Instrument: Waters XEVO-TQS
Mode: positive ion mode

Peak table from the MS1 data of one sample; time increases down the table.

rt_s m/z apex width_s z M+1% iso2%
422 530.042 3.5e6 17 - - -
422 534.844 3.4e6 9 - - -
422 546.048 3.3e6 21 - - -
422 179.282 3.2e6 16 - - -
422 534.972 3.2e6 9 - - -
422 148.927 2.7e6 14 - - -
423 534.523 5.0e6 18 - - -
423 148.799 3.8e6 11 - - -
423 535.100 3.4e6 11 - - -
423 306.392 3.4e6 25 - - -
423 285.197 2.9e6 7 - - -
424 139.577 4.8e6 23 - - -
424 511.987 4.1e6 15 - - -
424 534.908 3.8e6 12 - - -
424 174.799 3.7e6 28 - - -
424 295.122 3.3e6 21 - - -
425 512.115 4.6e6 37 - - -
425 137.016 4.1e6 10 - - -
425 132.917 3.8e6 35 - - -
425 305.624 3.8e6 8 - - -
425 277.577 3.8e6 21 - - -
425 137.272 3.7e6 12 - - -
425 288.911 3.5e6 9 - - -
425 179.026 3.4e6 22 - - -
425 289.295 3.1e6 13 - - -
426 57.986 4.8e6 42 - - -
426 140.346 4.5e6 12 - - -
426 151.489 4.4e6 15 - - -
426 133.173 3.5e6 23 - - -
426 214.183 3.2e6 8 - - -
426 268.484 2.9e6 18 - - -
427 533.883 3.8e6 11 - - -
427 546.240 3.7e6 19 - - -
427 279.690 3.6e6 9 - - -
427 81.042 2.7e6 10 - - -
428 98.398 4.8e6 12 - - -
428 267.652 3.8e6 9 - - -
428 415.051 3.8e6 12 - - -
428 305.688 3.7e6 6 - - -
428 174.159 2.9e6 6 - - -
428 69.771 2.9e6 10 - - -
428 471.138 2.7e6 6 - - -
429 149.120 4.3e6 6 - - -
429 56.129 4.2e6 80 - - -
429 55.745 3.8e6 38 - - -
429 546.496 3.5e6 13 - - -
429 182.676 3.5e6 16 - - -
430 90.649 4.5e6 38 - - -
430 179.218 4.1e6 13 - - -
430 95.196 3.9e6 15 - - -
430 280.010 3.7e6 33 - - -
430 69.899 3.3e6 6 - - -
430 178.898 3.3e6 6 - - -
430 631.455 3.0e6 16 - - -
430 89.176 2.7e6 9 - - -
431 90.713 4.6e6 38 - - -
431 305.816 4.4e6 6 - - -
431 153.346 3.5e6 9 - - -
431 112.232 3.3e6 5 - - -
431 545.984 3.3e6 14 - - -
432 546.432 4.8e6 15 - - -
432 132.853 4.5e6 16 - - -
432 90.585 3.3e6 9 - - -
432 295.122 3.1e6 6 - - -
433 268.356 5.1e6 127 - - -
433 178.514 4.9e6 29 - - -
433 58.050 4.7e6 29 - - -
433 295.250 4.0e6 11 - - -
433 530.298 4.0e6 11 - - -
433 294.994 3.7e6 18 - - -
433 616.473 3.7e6 5 - - -
433 512.563 3.6e6 18 - - -
433 135.287 3.5e6 7 - - -
433 512.051 3.5e6 22 - - -
433 111.976 3.5e6 8 - - -
434 512.371 4.9e6 19 - - -
434 553.475 4.9e6 9 - - -
434 279.626 4.7e6 141 - - -
434 512.435 4.2e6 18 - - -
434 148.863 3.7e6 9 - - -
434 530.618 3.6e6 13 - - -
434 705.400 3.4e6 17 - - -
434 553.347 3.2e6 11 - - -
434 295.314 2.8e6 15 - - -
435 91.226 5.3e6 44 - - -
435 133.237 4.3e6 22 - - -
435 703.991 4.2e6 11 - - -
435 393.281 4.1e6 25 - - -
435 133.301 3.7e6 20 - - -
435 512.179 3.6e6 23 - - -
435 219.305 3.1e6 7 - - -
436 167.499 5.2e6 28 - - -
436 178.962 4.9e6 45 - - -
436 666.475 4.0e6 8 - - -
436 530.234 3.4e6 20 - - -
436 306.136 3.4e6 13 - - -
436 88.856 3.2e6 8 - - -
437 414.923 4.1e6 16 - - -
437 148.927 4.1e6 13 - - -
437 137.208 3.4e6 8 - - -
438 393.537 4.7e6 9 - - -
438 57.858 3.8e6 13 - - -
438 530.490 3.7e6 35 - - -
438 530.362 3.3e6 10 - - -
439 96.797 4.3e6 47 - - -
439 226.029 4.2e6 6 - - -
439 57.730 4.1e6 19 - - -
439 58.306 3.9e6 23 - - -
439 137.144 3.6e6 20 - - -
439 385.085 3.5e6 8 - - -
439 546.368 3.4e6 12 - - -
439 94.940 3.2e6 9 - - -
439 153.410 3.0e6 8 - - -
439 94.876 2.7e6 14 - - -
440 177.617 4.3e6 28 - - -
440 179.154 4.0e6 38 - - -
440 57.794 3.8e6 32 - - -
440 306.264 3.6e6 10 - - -
440 294.802 3.4e6 11 - - -
440 214.119 3.3e6 13 - - -
440 631.583 2.8e6 6 - - -
441 58.178 5.3e6 34 - - -
441 58.114 4.3e6 47 - - -
441 214.054 4.1e6 12 - - -
441 148.735 3.5e6 7 - - -
441 94.812 3.4e6 8 - - -
442 415.499 4.5e6 20 - - -
442 135.159 4.1e6 16 - - -
442 226.093 3.7e6 7 - - -
442 148.671 3.6e6 5 - - -
442 295.058 3.3e6 13 - - -
442 80.978 3.2e6 8 - - -
442 226.285 2.8e6 8 - - -
443 91.290 5.0e6 25 - - -
443 96.733 4.1e6 17 - - -
443 175.312 4.1e6 9 - - -
443 384.957 3.9e6 6 - - -
443 175.248 3.3e6 8 - - -
444 178.898 4.6e6 14 - - -
444 225.965 3.9e6 10 - - -
444 530.042 3.8e6 16 - - -
444 385.021 3.3e6 13 - - -
444 705.464 3.2e6 15 - - -
445 149.184 4.9e6 11 - - -
445 177.169 4.2e6 5 - - -
445 174.735 3.6e6 9 - - -
445 136.504 3.4e6 8 - - -
445 137.016 3.3e6 10 - - -
445 205.666 3.3e6 14 - - -
445 149.248 3.2e6 19 - - -
445 166.602 3.1e6 10 - - -
446 135.095 4.6e6 13 - - -
446 57.922 4.2e6 47 - - -
446 219.177 3.9e6 21 - - -
446 95.132 3.6e6 15 - - -
446 132.853 3.4e6 11 - - -
446 88.984 3.2e6 9 - - -
447 90.777 5.1e6 35 - - -
447 181.651 4.4e6 8 - - -
447 179.090 4.4e6 30 - - -
447 530.426 4.3e6 20 - - -
447 512.499 3.6e6 13 - - -
447 213.990 3.6e6 17 - - -
447 152.642 3.3e6 18 - - -
447 90.585 3.3e6 16 - - -
447 55.681 3.2e6 20 - - -
447 177.233 2.9e6 6 - - -
448 530.554 3.7e6 20 - - -
448 133.173 3.5e6 10 - - -
448 616.602 3.4e6 11 - - -
448 112.168 3.1e6 7 - - -
449 174.799 4.8e6 12 - - -
449 179.282 4.3e6 16 - - -
449 132.917 4.1e6 9 - - -
450 512.243 4.5e6 44 - - -
450 67.657 2.9e6 7 - - -
451 616.730 4.6e6 16 - - -
451 139.834 3.5e6 14 - - -
451 108.645 3.3e6 5 - - -
451 59.844 3.1e6 7 - - -
452 89.176 3.3e6 11 - - -
453 118.572 4.5e6 28 - - -
453 97.374 4.0e6 10 - - -
453 530.170 3.7e6 12 - - -
453 138.617 3.6e6 14 - - -
453 57.794 3.3e6 7 - - -
453 70.923 3.0e6 9 - - -
454 56.129 4.9e6 56 - - -
454 95.068 3.9e6 31 - - -
454 139.513 3.7e6 6 - - -
454 705.656 3.7e6 15 - - -
454 178.834 3.5e6 15 - - -
455 153.282 4.9e6 28 - - -
455 294.866 4.1e6 6 - - -
455 136.760 3.2e6 7 - - -
455 179.346 3.2e6 6 - - -
456 213.862 4.7e6 9 - - -
456 279.690 3.8e6 9 - - -
456 84.181 3.8e6 8 - - -
456 165.065 3.5e6 5 - - -
456 295.314 3.4e6 6 - - -
456 96.669 3.2e6 23 - - -
457 181.523 5.2e6 22 - - -
457 175.184 4.4e6 37 - - -
457 414.795 3.9e6 12 - - -
457 240.309 3.9e6 19 - - -
457 84.053 3.8e6 7 - - -
458 109.350 4.5e6 21 - - -
458 317.085 3.7e6 10 - - -
458 631.839 3.1e6 5 - - -
459 151.297 3.6e6 12 - - -
459 530.106 3.6e6 11 - - -
459 126.129 3.5e6 14 - - -
459 83.989 2.8e6 5 - - -
459 139.449 2.7e6 7 - - -
460 152.770 4.7e6 34 - - -
460 134.774 3.9e6 12 - - -
460 705.592 3.8e6 14 - - -
460 240.437 3.6e6 10 - - -
460 295.186 3.0e6 7 - - -
461 631.647 4.9e6 27 - - -
461 133.301 4.2e6 13 - - -
461 84.117 3.7e6 12 - - -
461 91.290 3.6e6 6 - - -
461 94.940 3.5e6 15 - - -
461 80.786 3.1e6 10 - - -
462 58.499 5.3e6 26 - - -
462 392.833 3.7e6 19 - - -
462 276.681 3.5e6 4 - - -
462 280.075 3.4e6 9 - - -
462 136.952 3.3e6 13 - - -
463 97.310 4.7e6 48 - - -
463 149.055 4.5e6 23 - - -
463 148.799 4.4e6 23 - - -
463 240.053 3.8e6 8 - - -
463 239.861 3.6e6 8 - - -
463 133.237 3.4e6 19 - - -
463 213.926 3.4e6 5 - - -
463 511.923 3.2e6 12 - - -
464 177.745 4.7e6 12 - - -
464 703.927 3.6e6 10 - - -
464 511.987 3.5e6 11 - - -
465 219.049 4.2e6 10 - - -
465 552.834 3.8e6 24 - - -
466 133.173 5.2e6 29 - - -
466 97.246 5.0e6 72 - - -
466 553.026 4.6e6 31 - - -
466 279.882 4.1e6 10 - - -
466 384.829 4.0e6 15 - - -
466 134.902 3.9e6 9 - - -
466 294.930 3.9e6 12 - - -
466 137.144 3.8e6 21 - - -
466 126.065 3.6e6 14 - - -
466 132.725 3.4e6 20 - - -
466 136.824 3.4e6 9 - - -
466 631.711 3.4e6 14 - - -
467 153.218 3.9e6 11 - - -
467 90.777 3.8e6 14 - - -
467 108.773 3.4e6 9 - - -
467 214.631 3.4e6 7 - - -
467 147.134 3.1e6 7 - - -
468 553.090 4.4e6 32 - - -
468 219.241 4.3e6 9 - - -
468 414.795 3.9e6 7 - - -
468 542.526 3.7e6 17 - - -
468 100.384 3.7e6 9 - - -
468 135.223 3.6e6 13 - - -
468 94.876 3.5e6 10 - - -
469 577.996 4.8e6 19 - - -
469 553.154 4.7e6 49 - - -
469 176.977 3.4e6 8 - - -
469 718.460 2.8e6 6 - - -
470 219.113 5.1e6 20 - - -
470 578.764 4.2e6 13 - - -
470 135.479 3.9e6 20 - - -
470 108.645 3.6e6 8 - - -
470 415.627 3.6e6 8 - - -
470 218.857 3.3e6 10 - - -
470 218.793 3.1e6 12 - - -
470 88.984 2.9e6 6 - - -
471 578.700 4.7e6 10 - - -
471 552.898 3.7e6 17 - - -
471 91.226 3.6e6 10 - - -
471 177.105 3.6e6 22 - - -
471 484.392 3.5e6 6 - - -
471 718.396 3.5e6 6 - - -
471 295.186 3.5e6 6 - - -
471 718.332 3.2e6 9 - - -
472 577.868 5.2e6 12 - - -
472 385.470 4.4e6 13 - - -
472 174.927 4.3e6 61 - - -
472 94.940 4.2e6 11 - - -
472 153.346 4.0e6 14 - - -
472 99.039 3.9e6 12 - - -
472 240.501 3.3e6 7 - - -
472 144.829 2.8e6 12 - - -
473 149.055 5.1e6 9 - - -
473 512.371 4.5e6 9 - - -
473 778.576 4.5e6 8 - - -
473 94.812 3.8e6 24 - - -
473 148.607 3.8e6 7 - - -
474 512.115 4.8e6 32 - - -
474 317.085 4.7e6 9 - - -
474 705.848 4.0e6 11 - - -
474 292.945 3.5e6 5 - - -
474 89.112 3.1e6 8 - - -
475 553.218 4.9e6 40 - - -
475 56.193 4.4e6 38 - - -
475 778.448 4.4e6 23 - - -
475 293.265 4.2e6 6 - - -
475 542.078 3.9e6 14 - - -
475 88.856 3.4e6 8 - - -
475 384.701 3.4e6 17 - - -
475 69.130 3.1e6 6 - - -
476 317.149 3.8e6 27 - - -
476 175.120 3.6e6 15 - - -
477 108.773 4.6e6 6 - - -
477 55.745 4.6e6 51 - - -
477 542.655 4.1e6 19 - - -
477 530.170 4.0e6 9 - - -
477 705.912 3.9e6 8 - - -
477 530.106 3.9e6 7 - - -
477 178.898 3.5e6 8 - - -
477 215.207 3.2e6 11 - - -
478 415.563 5.2e6 41 - - -
478 414.795 4.4e6 18 - - -
478 384.765 4.2e6 33 - - -
478 530.042 3.7e6 11 - - -
478 553.603 3.3e6 4 - - -
478 239.925 3.1e6 17 - - -
479 718.204 5.1e6 22 - - -
479 553.539 4.9e6 32 - - -
479 705.720 4.9e6 26 - - -
479 511.987 4.9e6 7 - - -
479 552.962 4.2e6 32 - - -
479 95.004 4.0e6 14 - - -
479 99.103 3.8e6 11 - - -
479 112.168 3.6e6 12 - - -
479 174.799 3.5e6 14 - - -
480 512.307 5.1e6 81 - - -
480 512.179 5.0e6 39 - - -
480 135.159 4.0e6 15 - - -
480 295.314 3.6e6 7 - - -
480 280.075 3.5e6 9 - - -
481 152.834 5.1e6 23 - - -
481 70.795 4.4e6 18 - - -
481 71.051 4.1e6 13 - - -
481 219.113 4.0e6 13 - - -
482 615.961 4.7e6 24 - - -
482 214.631 4.3e6 19 - - -
482 718.524 4.3e6 18 - - -
482 145.149 3.8e6 6 - - -
483 295.250 4.2e6 5 - - -
483 89.048 4.0e6 19 - - -
483 718.652 4.0e6 9 - - -
483 136.952 3.9e6 9 - - -
483 135.095 3.3e6 10 - - -
484 484.392 5.0e6 9 - - -
484 553.411 5.0e6 48 - - -
484 586.319 4.9e6 8 - - -
484 512.563 4.3e6 25 - - -
484 139.449 4.2e6 26 - - -
484 778.191 3.7e6 12 - - -
484 267.652 3.7e6 8 - - -
484 89.176 3.2e6 11 - - -
485 267.716 4.9e6 13 - - -
485 512.627 4.6e6 11 - - -
485 295.058 4.5e6 41 - - -
485 279.690 4.2e6 23 - - -
485 219.049 4.0e6 8 - - -
485 542.719 3.8e6 21 - - -
485 631.967 3.3e6 10 - - -
486 512.435 5.0e6 61 - - -
486 70.859 4.8e6 18 - - -
486 70.731 4.7e6 15 - - -
486 293.009 3.7e6 6 - - -
486 294.866 3.5e6 13 - - -
486 134.967 3.3e6 8 - - -
487 148.607 4.8e6 12 - - -
487 778.704 4.5e6 12 - - -
487 279.946 4.4e6 7 - - -
487 384.829 4.2e6 11 - - -
487 153.282 4.1e6 8 - - -
488 132.917 5.2e6 45 - - -
488 133.109 5.2e6 90 - - -
488 512.499 4.6e6 19 - - -
488 151.041 4.2e6 10 - - -
488 280.331 4.0e6 10 - - -
488 71.244 3.9e6 16 - - -
488 56.193 3.5e6 8 - - -
488 292.881 3.4e6 8 - - -
489 511.987 4.5e6 6 - - -
489 166.923 4.3e6 9 - - -
489 153.154 4.3e6 15 - - -
489 56.257 4.0e6 19 - - -
489 111.527 3.2e6 8 - - -
490 132.789 4.6e6 28 - - -
490 778.127 4.5e6 15 - - -
491 97.118 4.6e6 27 - - -
491 295.122 4.0e6 12 - - -
